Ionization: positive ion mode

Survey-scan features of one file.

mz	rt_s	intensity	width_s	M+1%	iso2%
703.786	43	4.1e1	2	-	-
611.880	43	3.5e1	3	-	-
298.937	43	2.9e1	2	-	-
243.016	43	2.6e1	3	-	-
569.838	43	2.3e1	3	-	-
899.791	43	2.2e1	3	-	-
872.795	43	2.1e1	3	-	-
473.827	43	1.8e1	3	-	-
156.015	43	1.8e1	3	-	-
759.821	43	1.6e1	4	-	-
215.916	43	5.4e1	4	-	-
557.855	43	4.7e1	3	-	-
610.890	43	4.3e1	4	-	-
496.908	43	4.3e1	4	-	-
443.879	43	3.8e1	4	-	-
123.043	43	3.8e1	5	-	-
446.830	43	3.6e1	2	-	-
614.856	43	3.5e1	4	-	-
757.828	43	2.8e1	3	-	-
272.947	43	2.7e1	5	-	-
116.987	43	2.4e1	4	-	-
753.853	43	2.3e1	2	-	-
153.036	43	2.2e1	3	-	-
472.833	43	1.7e1	4	-	-
240.918	43	1.6e1	3	-	-
117.947	44	5.0e1	4	-	-
105.005	44	3.9e1	5	-	-
330.850	44	3.2e1	3	-	-
133.000	44	2.8e1	5	-	-
130.019	44	2.5e1	4	-	-
900.781	44	1.8e1	5	-	-
110.318	44	1.0e1	3	-	-
871.803	44	1.6e1	3	-	-
151.953	44	1.4e1	3	-	-
1020.496	48	4.4e1	3	-	-
298.992	51	4.9e1	3	-	-
176.890	51	3.3e1	4	-	-
120.066	51	4.7e1	3	-	-
322.963	52	2.0e1	4	-	-
366.876	52	1.7e1	3	-	-
216.018	52	1.2e1	4	-	-
252.970	53	3.7e1	3	-	-
203.055	53	3.5e1	4	-	-
277.028	54	2.2e1	4	-	-
271.080	56	4.8e1	2	-	-
115.038	56	4.4e1	3	-	-
109.029	56	4.2e1	2	-	-
204.090	56	3.7e1	3	-	-
189.042	56	2.4e1	4	-	-
152.059	57	4.9e1	2	-	-
1579.985	57	3.1e1	2	-	-
631.139	57	3.0e1	3	-	-
690.184	57	5.4e1	2	-	-
134.047	57	5.0e1	6	-	-
836.123	57	4.9e1	6	-	-
265.018	57	4.6e1	5	-	-
525.659	57	3.9e1	3	-	-
448.168	57	3.5e1	4	-	-
360.147	57	3.2e1	3	-	-
397.040	57	3.1e1	4	-	-
645.164	57	3.0e1	2	-	-
414.048	58	4.1e1	4	-	-
305.137	58	2.4e1	5	-	-
1545.358	58	2.0e1	2	-	-
275.994	58	5.3e1	8	-	-
1139.246	58	3.4e1	3	-	-
775.121	58	2.7e1	5	-	-
1216.191	58	2.5e1	3	-	-
798.131	58	2.4e1	4	-	-
367.104	59	1.5e1	4	-	-
517.999	59	2.4e1	5	-	-
652.936	59	1.5e1	6	-	-
897.080	60	2.8e1	2	-	-
210.940	60	2.3e1	3	-	-
912.033	60	1.9e1	4	-	-
174.892	60	3.0e1	5	-	-
805.196	60	2.6e1	3	-	-
433.010	60	2.2e1	3	-	-
462.192	60	2.1e1	3	-	-
494.020	61	1.7e1	6	-	-
530.071	61	1.3e1	5	-	-
396.034	61	5.3e1	8	-	-
494.013	62	2.1e1	6	-	-
210.944	62	1.7e1	8	-	-
264.021	64	3.0e1	4	-	-
134.046	64	1.9e1	7	-	-
130.969	64	1.2e1	7	-	-
487.048	64	1.0e1	6	-	-
157.014	65	2.7e1	11	-	-
348.071	66	2.5e1	4	-	-
128.953	66	1.8e1	6	-	-
322.968	67	1.8e1	5	-	-
145.049	67	1.3e1	4	-	-
102.056	67	1.2e1	3	-	-
247.042	67	5.0e1	7	-	-
205.949	67	2.7e1	7	-	-
321.958	67	2.0e1	4	-	-
159.950	67	1.6e1	3	-	-
368.005	67	1.2e1	5	-	-
394.994	67	1.2e1	4	-	-
139.035	68	2.4e1	6	-	-
231.980	68	1.5e1	5	-	-
229.967	68	1.2e1	5	-	-
396.039	70	2.2e1	4	-	-
129.017	70	1.4e1	6	-	-
314.974	70	1.0e1	3	-	-
325.042	72	4.4e1	3	-	-
158.965	73	2.3e1	4	-	-
363.005	73	2.1e1	4	-	-
202.956	73	1.2e1	6	-	-
148.063	74	3.7e1	5	-	-
247.040	74	4.8e1	3	-	-
138.054	75	1.8e1	8	-	-
113.025	75	1.6e1	8	-	-
114.973	75	1.3e1	11	-	-
127.040	76	2.2e1	3	-	-
397.042	76	1.7e1	4	-	-
243.983	76	1.0e1	5	-	-
275.993	76	2.8e1	5	-	-
104.109	77	4.2e1	7	-	-
396.035	77	2.3e1	5	-	-
128.954	77	2.1e1	5	-	-
460.200	78	2.6e1	4	-	-
145.964	78	1.9e1	5	-	-
134.046	78	1.2e1	6	-	-
139.030	78	1.4e1	6	-	-
136.063	79	4.9e1	4	-	-
485.117	79	3.2e1	3	-	-
147.072	79	1.7e1	6	-	-
308.097	79	4.3e1	2	-	-
189.041	79	1.8e1	8	-	-
127.037	79	1.5e1	4	-	-
129.025	79	1.4e1	6	-	-
125.023	80	1.2e1	4	-	-
259.961	80	1.2e1	3	-	-
117.939	80	1.1e1	2	-	-
157.019	80	1.9e1	3	-	-
141.020	80	1.3e1	8	-	-
364.066	81	5.4e1	5	-	-
124.040	81	3.3e1	4	-	-
143.036	81	2.5e1	9	-	-
169.016	81	4.8e1	4	-	-
365.098	81	3.4e1	5	-	-
113.023	81	1.8e1	3	-	-
222.069	81	1.0e1	8	-	-
158.962	82	2.9e1	15	-	-
231.003	82	1.7e1	4	-	-
263.016	82	3.6e1	6	-	-
143.959	82	1.2e1	8	-	-
259.965	83	1.2e1	6	-	-
104.106	83	3.3e1	5	-	-
128.953	83	2.3e1	9	-	-
145.015	84	1.3e1	3	-	-
113.965	84	2.5e1	25	-	-
373.959	85	1.4e1	4	-	-
141.960	86	3.6e1	17	-	-
303.964	86	1.0e1	5	-	-
269.972	86	3.2e1	4	-	-
231.009	86	2.4e1	3	-	-
104.054	87	3.7e1	5	-	-
130.965	87	2.7e1	12	-	-
175.026	87	2.4e1	3	-	-
145.009	87	1.2e1	4	-	-
465.970	88	2.5e1	4	-	-
413.945	88	1.0e1	3	-	-
104.109	88	2.6e1	7	-	-
285.942	89	2.0e1	3	-	-
247.040	89	1.9e1	4	-	-
141.963	90	3.0e1	6	-	-
148.062	90	2.7e1	10	-	-
243.991	90	1.9e1	4	-	-
308.094	90	1.7e1	6	-	-
247.133	90	2.1e1	4	-	-
256.131	90	1.2e1	5	-	-
329.928	90	1.1e1	4	-	-
222.059	91	5.2e1	3	-	-
228.045	91	4.6e1	4	-	-
451.985	91	3.0e1	3	-	-
123.008	91	2.8e1	4	-	-
189.123	91	1.8e1	4	-	-
694.898	91	1.6e1	3	-	-
141.017	91	4.8e1	5	-	-
452.987	91	3.2e1	5	34	-
409.025	91	1.9e1	3	-	-
322.085	91	1.5e1	11	-	-
187.110	92	1.7e1	9	-	-
436.985	92	1.2e1	5	-	-
157.013	92	4.7e1	6	-	-
230.988	92	3.2e1	5	-	-
410.032	92	1.1e1	3	-	-
287.975	93	2.5e1	4	-	-
391.976	93	2.3e1	5	-	-
673.193	93	1.8e1	4	-	-
229.155	94	5.1e1	7	-	-
201.960	94	3.1e1	4	-	-
673.177	94	1.9e1	4	-	-
338.087	95	1.6e1	6	-	-
613.152	95	1.1e1	4	-	-
113.966	95	3.1e1	6	-	-
188.095	95	1.3e1	5	-	-
